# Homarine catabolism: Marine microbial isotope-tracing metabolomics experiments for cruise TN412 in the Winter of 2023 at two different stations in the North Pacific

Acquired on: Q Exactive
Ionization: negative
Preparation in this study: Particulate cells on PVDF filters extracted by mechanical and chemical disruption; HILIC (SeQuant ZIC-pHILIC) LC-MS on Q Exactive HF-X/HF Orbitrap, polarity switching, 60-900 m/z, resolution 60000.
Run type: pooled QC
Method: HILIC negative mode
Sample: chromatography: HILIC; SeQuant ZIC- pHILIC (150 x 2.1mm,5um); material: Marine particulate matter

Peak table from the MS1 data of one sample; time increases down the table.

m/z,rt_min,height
197.083,14.68,7.8e4
227.105,14.68,7.4e4
99.055,14.68,7.4e4
218.104,14.68,7.3e4
187.073,14.68,7.2e4
64.018,14.68,6.8e4
164.057,14.68,6.0e4
257.116,14.68,5.8e4
244.084,14.68,5.8e4
106.016,14.68,5.4e4
231.100,14.68,5.1e4
93.019,14.68,4.8e4
98.024,14.69,3.1e5
84.019,14.69,2.0e5
96.008,14.69,1.6e5
192.089,14.69,7.8e4
128.034,14.69,6.0e4
68.024,14.69,5.6e4
211.912,14.69,5.4e4
61.017,14.71,2.9e5
137.046,14.71,1.2e5
146.046,14.71,7.6e4
170.046,14.71,6.8e4
206.952,14.71,6.1e4
101.034,14.71,6.0e4
61.004,14.71,5.2e4
108.056,14.73,2.8e5
156.942,14.73,1.8e5
176.082,14.73,1.2e5
240.089,14.73,9.5e4
119.035,14.73,8.3e4
121.059,14.73,8.3e4
123.030,14.73,8.1e4
232.084,14.73,6.2e4
217.073,14.73,5.9e4
124.014,14.73,5.3e4
176.065,14.73,5.3e4
109.003,14.74,7.1e4
100.003,14.74,6.5e4
322.919,14.74,5.6e4
